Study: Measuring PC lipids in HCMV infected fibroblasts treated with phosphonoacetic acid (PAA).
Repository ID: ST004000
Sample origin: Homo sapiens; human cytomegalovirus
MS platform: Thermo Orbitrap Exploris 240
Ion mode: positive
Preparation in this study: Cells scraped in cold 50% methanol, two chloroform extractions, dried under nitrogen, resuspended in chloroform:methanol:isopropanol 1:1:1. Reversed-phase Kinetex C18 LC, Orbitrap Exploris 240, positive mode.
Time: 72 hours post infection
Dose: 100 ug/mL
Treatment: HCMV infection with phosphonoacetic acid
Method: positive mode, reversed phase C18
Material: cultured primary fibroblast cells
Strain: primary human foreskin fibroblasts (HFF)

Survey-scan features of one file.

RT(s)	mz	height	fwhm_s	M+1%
117	367.1322	1.6e5	13	-
117	596.2001	1.4e5	27	-
117	251.1853	1.4e5	29	-
117	421.0468	1.4e5	34	-
117	221.1172	1.3e5	10	-
117	642.2849	1.3e5	25	48
117	516.1413	1.1e5	18	-
117	214.0240	1.1e5	16	-
117	321.0299	1.1e5	21	-
117	218.0190	9.8e4	17	-
117	748.3270	8.8e4	23	75
117	307.1539	8.7e4	12	-
117	219.0163	7.6e4	15	-
117	200.0085	7.2e4	5	-
117	207.1016	7.0e4	21	-
117	265.1799	7.0e4	10	-
117	251.0468	6.6e4	10	-
117	422.2900	6.4e4	23	-
117	215.0213	6.2e4	39	-
118	213.0245	8.5e5	31	-
118	245.0507	4.3e5	40	-
118	393.0156	2.5e5	25	34
118	536.2430	2.4e5	23	43
118	502.1257	2.0e5	19	-
118	350.9686	2.0e5	36	-
118	442.3375	1.7e5	25	-
118	318.9423	1.4e5	20	-
118	456.0839	1.2e5	24	-
118	435.3218	1.2e5	19	26
118	248.9548	1.1e5	19	-
118	747.7548	1.1e5	9	-
118	594.1187	1.1e5	21	-
118	295.1903	9.8e4	8	-
118	760.0944	8.3e4	15	-
118	324.1594	8.2e4	29	-
118	307.0143	7.8e4	11	-
118	244.9963	7.4e4	8	-
118	274.1416	7.3e4	18	-
118	470.0995	6.8e4	26	-
118	214.0896	6.8e4	33	-
118	424.9510	6.6e4	18	-
118	442.0684	6.5e4	10	-
118	474.0943	6.3e4	27	-
118	281.1746	6.3e4	8	-
118	438.9666	6.3e4	16	-
119	500.3793	4.9e5	27	38
119	227.0401	3.4e5	35	-
119	346.9736	2.1e5	16	21
119	407.0311	1.8e5	28	-
119	622.1498	1.3e5	25	44
119	654.0856	9.1e4	32	-
119	534.0614	7.8e4	14	-
119	403.2326	7.5e4	22	-
119	580.1030	7.3e4	28	-
119	484.6351	7.1e4	31	-
119	640.0698	6.4e4	27	-
119	223.1329	6.1e4	26	-
120	305.0174	7.0e5	34	-
120	379.0000	3.1e5	24	23
120	262.9705	2.2e5	23	-
120	335.1853	1.7e5	14	-
120	682.1168	1.6e5	22	33
120	513.0397	1.5e5	18	-
120	485.0083	1.4e5	16	35
120	320.0323	1.4e5	24	-
120	396.1172	1.3e5	25	-
120	334.0482	1.2e5	28	-
120	451.3612	1.0e5	15	-
120	411.0262	9.5e4	16	-
120	488.1101	8.8e4	28	-
120	201.0057	6.9e4	10	-
120	259.0663	6.5e4	26	-
120	563.0930	6.2e4	23	-
121	288.2896	7.1e5	14	19
121	559.4245	2.9e5	24	29
121	246.9756	2.1e5	21	-
121	453.0730	1.7e5	26	-
121	425.0417	1.7e5	23	-
121	232.9600	1.4e5	22	-
121	230.9807	1.2e5	12	-
121	292.0012	7.7e4	22	-
121	609.1354	7.2e4	25	-
121	322.9373	6.9e4	32	-
121	542.5936	6.7e4	40	-
122	364.9843	2.4e5	35	-
122	306.0170	8.9e4	24	-
122	348.3261	8.2e4	30	-
123	333.0488	7.9e5	29	-
123	291.0018	5.1e5	32	-
123	276.9861	3.6e5	21	-
123	562.0924	1.7e5	20	-
123	433.3312	1.5e5	10	38
123	499.0240	1.5e5	20	-
123	336.9529	1.4e5	18	-
123	275.0069	1.2e5	31	-
123	232.0345	1.1e5	16	-
123	527.0552	1.1e5	15	-
123	556.4053	8.6e4	13	-
123	604.1394	8.0e4	18	-
123	397.0104	7.9e4	19	-
